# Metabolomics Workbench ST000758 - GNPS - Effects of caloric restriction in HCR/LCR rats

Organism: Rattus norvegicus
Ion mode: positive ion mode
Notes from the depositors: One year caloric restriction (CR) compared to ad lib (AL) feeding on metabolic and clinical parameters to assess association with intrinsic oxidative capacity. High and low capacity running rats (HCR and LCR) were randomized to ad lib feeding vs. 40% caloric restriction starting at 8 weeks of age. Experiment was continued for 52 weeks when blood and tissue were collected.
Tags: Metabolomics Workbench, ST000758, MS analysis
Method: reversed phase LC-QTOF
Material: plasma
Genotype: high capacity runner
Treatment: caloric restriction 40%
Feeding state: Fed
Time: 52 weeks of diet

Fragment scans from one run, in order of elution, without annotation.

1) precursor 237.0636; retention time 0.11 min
peak_mz: [54.987, 56.967, 88.112, 98.976, 114.060, 116.967, 116.986, 117.024, 158.996, 159.033, 159.069, 175.056, 177.008, 177.040, 195.039, 219.018, 219.053, 219.091]
y: [1, 2, 2, 100, 2, 5, 5, 2, 52, 28, 2, 3, 12, 6, 6, 5, 19, 6]

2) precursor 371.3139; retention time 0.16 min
peak_mz: [59.063, 101.062, 111.045, 129.054, 166.950, 222.994, 241.180, 251.092, 259.189, 267.003, 268.268, 268.974, 272.952, 311.118, 311.176, 354.339, 354.362, 371.316]
y: [63, 9, 25, 32, 14, 9, 10, 25, 10, 10, 100, 45, 8, 11, 22, 27, 18, 71]

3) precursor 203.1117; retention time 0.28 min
peak_mz: [82.994, 98.974, 101.003, 101.944, 102.003, 110.999, 119.012, 125.018, 139.057, 143.010, 143.047, 151.067, 161.018, 161.033, 161.057, 161.085, 168.092, 185.070]
y: [56, 3, 100, 6, 2, 5, 19, 4, 2, 19, 45, 2, 6, 2, 23, 3, 2, 4]

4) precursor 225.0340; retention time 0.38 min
peak_mz: [82.946, 98.919, 104.954, 104.992, 107.060, 112.897, 116.992, 135.002, 150.979, 157.061, 164.947, 164.993, 165.016, 165.068, 166.955, 167.103, 207.152, 225.030]
y: [17, 7, 8, 100, 2, 59, 3, 12, 2, 5, 4, 14, 34, 3, 3, 5, 3, 13]

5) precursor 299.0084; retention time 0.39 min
peak_mz: [98.917, 112.895, 116.894, 118.883, 130.938, 135.003, 135.083, 138.943, 156.038, 166.951, 182.062, 186.995, 200.069, 201.076, 217.080, 240.875, 243.065, 299.008]
y: [7, 20, 14, 6, 15, 100, 9, 6, 9, 18, 5, 12, 5, 10, 21, 5, 12, 43]

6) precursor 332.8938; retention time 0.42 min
peak_mz: [136.940, 168.949, 176.877, 234.178, 234.916, 332.893]
y: [100, 1, 1, 2, 68, 16]

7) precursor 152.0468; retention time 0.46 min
peak_mz: [96.043, 135.045, 135.100, 152.047]
y: [6, 7, 17, 100]

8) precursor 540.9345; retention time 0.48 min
peak_mz: [94.934, 114.892, 136.938, 160.899, 176.879, 218.941, 278.897, 278.971, 292.882, 294.929, 302.947, 324.912, 360.949, 376.930, 398.961, 458.952, 458.992, 540.932]
y: [10, 9, 16, 14, 6, 10, 9, 15, 18, 37, 8, 14, 26, 100, 20, 10, 10, 29]

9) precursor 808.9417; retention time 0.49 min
peak_mz: [176.874, 389.148, 423.230, 425.118, 425.139, 426.133, 484.952, 746.719, 748.982, 749.057]
y: [32, 12, 50, 83, 100, 83, 13, 50, 66, 55]

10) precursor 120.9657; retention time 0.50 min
peak_mz: [51.026, 53.012, 54.044, 55.059, 61.041, 61.069, 65.040, 75.065, 77.039, 77.043, 79.028, 79.991, 91.055, 103.114, 120.969]
y: [4, 20, 5, 2, 11, 100, 7, 4, 4, 10, 4, 7, 6, 2, 14]

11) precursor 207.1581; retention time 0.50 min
peak_mz: [57.037, 59.052, 67.056, 73.067, 91.056, 117.089, 131.106, 131.118, 133.103, 135.107, 144.926, 147.119, 172.911, 189.130, 190.085, 207.156]
y: [4, 15, 3, 100, 3, 13, 39, 6, 4, 1, 7, 3, 1, 3, 3, 62]

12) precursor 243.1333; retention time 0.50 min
peak_mz: [55.057, 57.036, 69.073, 127.116, 130.940, 137.096, 139.111, 149.130, 155.107, 183.104, 197.132, 200.127, 201.117, 201.169, 225.145, 225.185, 226.109, 243.134]
y: [7, 12, 30, 5, 6, 5, 32, 6, 30, 28, 5, 52, 21, 5, 5, 10, 14, 100]

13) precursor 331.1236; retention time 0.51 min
peak_mz: [55.061, 91.053, 104.993, 149.025, 156.113, 162.132, 166.951, 271.103, 278.217, 287.106, 289.117, 295.223, 296.232, 313.183, 314.128, 314.144, 314.156, 331.127]
y: [2, 2, 79, 2, 2, 3, 6, 100, 14, 2, 7, 5, 12, 1, 1, 2, 2, 50]

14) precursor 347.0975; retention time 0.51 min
peak_mz: [95.091, 97.064, 107.089, 120.966, 131.084, 143.089, 163.110, 201.087, 249.178, 287.077, 305.083, 311.203, 311.219, 329.212, 347.098]
y: [1, 2, 2, 100, 1, 2, 2, 1, 1, 84, 2, 2, 1, 5, 43]

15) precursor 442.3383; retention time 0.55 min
peak_mz: [59.052, 99.083, 101.098, 115.075, 117.091, 175.133, 216.013, 233.174, 283.165, 291.221, 349.252, 382.182, 407.331, 425.310, 442.334]
y: [12, 3, 2, 2, 14, 10, 2, 16, 3, 12, 2, 2, 3, 100, 80]

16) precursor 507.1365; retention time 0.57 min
peak_mz: [298.149, 385.038, 409.158, 409.176, 425.137, 447.114, 507.141]
y: [2, 2, 2, 5, 100, 3, 11]

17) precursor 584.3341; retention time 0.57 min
peak_mz: [86.098, 104.108, 170.093, 184.073, 548.315, 566.321, 584.331]
y: [1, 4, 1, 23, 7, 100, 54]

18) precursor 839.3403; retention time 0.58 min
peak_mz: [425.135, 453.166, 839.338]
y: [33, 100, 10]

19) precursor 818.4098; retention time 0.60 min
peak_mz: [105.071, 119.085, 135.080, 267.122, 281.138, 295.117, 387.180, 397.198, 404.206, 415.211, 432.238, 818.407]
y: [1, 11, 3, 2, 6, 1, 24, 1, 14, 100, 51, 22]

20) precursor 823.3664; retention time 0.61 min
peak_mz: [409.161, 437.193, 453.164, 823.364]
y: [19, 100, 3, 26]

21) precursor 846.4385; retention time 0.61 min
peak_mz: [119.086, 135.081, 281.139, 295.118, 397.201, 413.885, 415.211, 432.238, 846.442]
y: [13, 4, 9, 3, 3, 2, 100, 42, 16]

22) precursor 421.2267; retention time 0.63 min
peak_mz: [119.048, 119.086, 120.049, 135.081, 153.072, 256.959, 266.109, 287.148, 314.005, 368.338]
y: [11, 49, 12, 12, 9, 8, 29, 100, 4, 10]

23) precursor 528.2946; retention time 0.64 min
peak_mz: [107.083, 114.103, 119.086, 133.064, 133.084, 135.081, 147.065, 281.137, 283.189, 317.264, 327.200, 415.209, 453.169, 454.172, 468.124, 493.369, 511.352, 528.297]
y: [2, 3, 36, 3, 2, 13, 2, 13, 4, 2, 7, 100, 6, 11, 2, 7, 4, 19]

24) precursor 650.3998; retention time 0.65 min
peak_mz: [119.084, 149.058, 219.171, 236.165, 353.077, 387.174, 415.206, 421.216, 432.220, 432.236, 437.175, 437.198, 438.196, 454.162]
y: [13, 10, 48, 22, 12, 12, 100, 4, 9, 21, 4, 26, 13, 35]

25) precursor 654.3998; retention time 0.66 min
peak_mz: [119.087, 135.080, 139.113, 180.138, 182.157, 240.140, 240.196, 240.220, 281.137, 415.211, 432.240, 437.196, 438.185, 438.201, 453.158, 454.173, 454.189, 654.393]
y: [14, 4, 3, 3, 3, 7, 92, 9, 11, 100, 52, 7, 16, 9, 2, 11, 5, 97]

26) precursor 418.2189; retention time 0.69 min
peak_mz: [92.060, 117.062, 119.087, 120.090, 121.068, 121.092, 122.098, 134.074, 135.079, 136.083, 137.088, 267.117, 340.160, 358.200, 383.193, 383.247, 401.333, 418.220]
y: [2, 2, 59, 55, 3, 16, 6, 3, 6, 6, 2, 3, 5, 3, 3, 7, 5, 100]

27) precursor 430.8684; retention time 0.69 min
peak_mz: [107.089, 119.086, 120.091, 133.064, 261.108, 279.125, 280.127, 297.134, 395.310, 414.200, 414.213, 415.209]
y: [5, 28, 8, 100, 4, 20, 12, 81, 17, 24, 15, 24]

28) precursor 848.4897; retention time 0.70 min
peak_mz: [119.086, 120.089, 135.080, 136.085, 281.138, 282.142, 283.144, 295.117, 296.120, 398.206, 415.212, 416.215, 417.218, 432.238, 433.242, 434.244]
y: [17, 7, 5, 1, 6, 5, 2, 1, 1, 1, 70, 100, 65, 34, 48, 33]

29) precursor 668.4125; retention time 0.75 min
peak_mz: [119.087, 135.082, 181.088, 194.155, 236.201, 253.192, 254.172, 254.211, 415.211, 416.209, 432.239, 434.222, 438.200, 453.166, 454.168, 632.436, 650.387, 668.411]
y: [7, 4, 3, 25, 19, 3, 6, 100, 36, 4, 14, 5, 5, 10, 11, 4, 7, 83]

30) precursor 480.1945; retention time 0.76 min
peak_mz: [177.033, 227.044, 341.177, 342.181, 351.035, 351.053, 359.193, 360.188, 360.203, 378.196, 407.098, 420.226, 463.163, 463.372, 480.200]
y: [3, 1, 3, 17, 16, 5, 3, 10, 1, 3, 72, 13, 100, 3, 3]

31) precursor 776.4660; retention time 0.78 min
peak_mz: [119.086, 135.080, 281.138, 295.119, 327.229, 362.266, 415.211, 432.237, 453.166, 454.167, 455.167, 456.170]
y: [8, 3, 6, 1, 2, 4, 100, 29, 4, 6, 13, 9]

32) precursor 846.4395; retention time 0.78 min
peak_mz: [119.086, 135.081, 281.139, 295.118, 397.201, 415.212, 432.239, 846.442]
y: [10, 3, 7, 2, 2, 100, 30, 12]

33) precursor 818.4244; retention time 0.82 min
peak_mz: [119.086, 135.080, 281.136, 331.130, 387.191, 404.218, 404.301, 415.211, 416.207, 432.239, 801.393, 818.422]
y: [4, 2, 3, 12, 100, 28, 1, 49, 1, 16, 3, 23]

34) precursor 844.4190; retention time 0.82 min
peak_mz: [119.087, 133.068, 135.083, 263.126, 279.125, 281.136, 395.192, 397.194, 413.197, 415.210, 430.223, 432.237, 453.165, 454.164, 454.179, 523.266, 826.518, 844.408]
y: [11, 6, 6, 5, 18, 5, 6, 6, 51, 100, 18, 31, 9, 4, 4, 4, 4, 26]

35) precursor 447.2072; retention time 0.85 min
peak_mz: [119.086, 120.090, 133.100, 134.103, 135.080, 136.084, 149.099, 165.031, 241.062, 273.220, 296.171, 297.123, 353.184, 387.196, 391.145, 430.229, 430.262, 447.203]
y: [10, 5, 6, 5, 3, 3, 3, 11, 3, 3, 3, 6, 17, 7, 8, 51, 3, 100]

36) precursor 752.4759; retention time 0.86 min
peak_mz: [119.086, 135.080, 281.139, 295.116, 303.235, 338.269, 397.200, 415.211, 432.239, 752.465]
y: [11, 3, 7, 1, 3, 2, 2, 100, 20, 5]

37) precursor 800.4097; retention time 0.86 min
peak_mz: [119.086, 135.081, 281.139, 295.121, 313.120, 369.183, 385.212, 386.209, 397.197, 415.211, 432.238, 453.168, 454.171, 800.414]
y: [9, 3, 6, 1, 11, 51, 1, 24, 2, 100, 30, 3, 3, 21]

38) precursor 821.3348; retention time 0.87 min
peak_mz: [407.139, 407.183, 437.193, 453.167]
y: [11, 15, 32, 100]

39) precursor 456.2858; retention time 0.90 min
peak_mz: [59.063, 59.072, 88.074, 88.113, 230.241, 336.189, 342.183, 353.194, 385.275, 421.333, 438.194, 439.326, 454.696, 456.284]
y: [4, 2, 1, 38, 1, 3, 2, 1, 1, 2, 2, 2, 1, 100]

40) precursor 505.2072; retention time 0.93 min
peak_mz: [105.074, 163.014, 227.048, 337.022, 341.191, 366.189, 383.189, 385.216, 393.085, 416.217, 423.166, 427.166, 445.238, 449.146, 487.282, 488.290, 505.210]
y: [1, 2, 2, 37, 3, 1, 3, 1, 100, 2, 7, 1, 2, 70, 2, 4, 10]

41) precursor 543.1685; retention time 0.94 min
peak_mz: [125.002, 184.072, 185.076, 337.017, 413.057, 414.058, 437.190, 469.120, 470.120, 483.172, 487.104, 525.187, 525.321, 526.182, 541.630, 543.167]
y: [1, 18, 5, 1, 1, 3, 1, 4, 16, 3, 51, 1, 2, 28, 1, 100]

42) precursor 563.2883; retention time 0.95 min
peak_mz: [59.063, 441.182, 459.186, 503.120, 503.220, 503.243, 507.183, 527.081]
y: [100, 5, 10, 7, 5, 7, 4, 8]

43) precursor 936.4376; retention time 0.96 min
peak_mz: [119.086, 133.060, 133.069, 263.124, 281.135, 393.093, 397.198, 397.231, 415.211, 432.237, 449.147, 449.193, 466.177, 505.209, 522.240, 616.172, 919.401, 936.438]
y: [9, 2, 2, 3, 10, 6, 4, 3, 100, 35, 49, 2, 2, 9, 31, 2, 3, 35]

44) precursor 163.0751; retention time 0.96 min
peak_mz: [51.027, 53.038, 77.040, 95.049, 105.035, 135.082, 163.077]
y: [9, 1, 46, 5, 100, 2, 58]

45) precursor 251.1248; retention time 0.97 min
peak_mz: [57.038, 77.043, 79.056, 103.057, 105.071, 121.032, 133.065, 149.023, 149.060, 177.051, 191.131, 196.959, 205.088, 233.065, 233.148, 233.184, 234.161, 251.125]
y: [2, 3, 2, 2, 10, 2, 100, 17, 1, 1, 2, 1, 2, 1, 2, 2, 2, 14]

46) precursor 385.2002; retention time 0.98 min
peak_mz: [59.060, 83.048, 105.069, 106.051, 119.088, 133.064, 235.137, 251.126, 263.240, 282.978, 322.973, 325.166, 333.279, 339.200, 350.309, 367.192, 368.288, 385.196]
y: [3, 2, 5, 3, 4, 100, 2, 60, 2, 2, 4, 4, 3, 4, 7, 3, 16, 4]

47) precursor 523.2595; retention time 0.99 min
peak_mz: [260.991, 261.996, 337.023, 338.027, 393.085, 394.089, 449.146, 450.152, 467.176, 506.217]
y: [6, 1, 7, 7, 17, 34, 27, 100, 2, 9]

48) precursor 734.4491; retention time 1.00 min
peak_mz: [230.246, 301.210, 349.090, 365.133, 365.148, 366.141, 399.188, 405.160, 415.208, 416.204, 421.214, 422.200, 437.194, 438.183, 449.158, 672.218, 716.375, 734.459]
y: [100, 8, 9, 10, 6, 26, 19, 5, 5, 11, 5, 14, 7, 11, 15, 6, 9, 57]

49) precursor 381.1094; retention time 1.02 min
peak_mz: [130.932, 133.068, 172.944, 200.967, 210.183, 214.958, 216.947, 232.996, 234.949, 260.959, 276.986, 278.973, 321.070, 321.236, 363.284, 363.309, 363.339, 381.108]
y: [1, 1, 4, 3, 1, 4, 4, 6, 1, 5, 6, 3, 1, 2, 1, 3, 2, 100]

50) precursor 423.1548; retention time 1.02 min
peak_mz: [149.026, 172.940, 214.987, 232.975, 233.001, 294.030, 350.099, 405.148, 406.159, 423.153]
y: [2, 3, 1, 1, 3, 2, 23, 2, 19, 100]

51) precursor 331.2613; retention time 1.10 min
peak_mz: [65.041, 91.055, 92.059, 121.028, 131.085, 133.099, 149.023, 150.027, 205.085, 206.090, 240.067, 247.173, 278.219, 313.143, 313.210, 313.243, 314.147, 331.263]
y: [3, 69, 41, 4, 6, 4, 85, 55, 22, 26, 4, 5, 4, 11, 4, 10, 100, 45]

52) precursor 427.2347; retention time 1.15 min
peak_mz: [59.062, 88.114, 119.087, 177.087, 184.069, 392.222, 409.279]
y: [100, 16, 9, 12, 18, 17, 9]

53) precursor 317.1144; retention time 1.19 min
peak_mz: [95.085, 98.976, 119.084, 136.933, 196.948, 196.967, 214.956, 223.995, 246.232, 256.965, 257.020, 264.240, 274.965, 274.981, 282.215, 282.251, 300.261, 317.116]
y: [5, 7, 5, 10, 17, 5, 4, 6, 14, 87, 20, 13, 4, 32, 4, 56, 40, 100]

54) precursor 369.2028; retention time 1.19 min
peak_mz: [59.062, 102.128, 119.088, 133.062, 150.022, 151.076, 193.065, 241.075, 241.100, 249.037, 267.138, 309.168, 327.083, 334.204, 351.213, 351.319, 352.317, 369.202]
y: [9, 2, 3, 6, 4, 5, 3, 6, 5, 6, 5, 2, 4, 13, 2, 3, 2, 100]

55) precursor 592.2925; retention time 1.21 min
peak_mz: [104.109, 118.922, 162.949, 281.165, 293.178, 311.185, 417.174, 429.177, 449.153, 473.196, 473.206, 476.253, 512.417, 532.259, 532.279, 533.247, 575.120, 592.293]
y: [5, 1, 2, 1, 2, 1, 2, 4, 1, 3, 2, 6, 2, 6, 10, 15, 2, 100]

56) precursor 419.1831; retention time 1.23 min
peak_mz: [71.089, 133.064, 134.068, 149.023, 184.078, 293.171, 383.317, 419.181]
y: [1, 1, 3, 5, 1, 1, 2, 100]

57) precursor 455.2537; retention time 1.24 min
peak_mz: [59.064, 104.113, 119.090, 149.028, 184.070, 185.082, 330.932, 455.257]
y: [61, 2, 3, 4, 5, 2, 2, 100]

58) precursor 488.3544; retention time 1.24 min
peak_mz: [119.085, 133.064, 133.088, 177.116, 231.100, 233.188, 249.110, 277.219, 291.154, 299.251, 359.201, 359.226, 415.209, 471.267, 471.275, 471.331, 471.349, 488.354]
y: [17, 7, 11, 8, 5, 8, 9, 8, 9, 8, 20, 6, 48, 8, 18, 32, 9, 100]

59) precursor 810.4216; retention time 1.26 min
peak_mz: [104.106, 133.086, 171.113, 207.099, 263.133, 273.218, 397.198, 414.221, 550.355, 558.276, 566.337, 567.325, 582.280, 606.273, 793.529, 793.564, 810.410, 810.433]
y: [4, 5, 3, 3, 8, 3, 100, 8, 4, 8, 5, 3, 3, 13, 19, 5, 5, 17]

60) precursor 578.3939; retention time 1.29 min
peak_mz: [104.108, 184.072, 502.325, 520.337, 578.393]
y: [2, 16, 5, 100, 12]
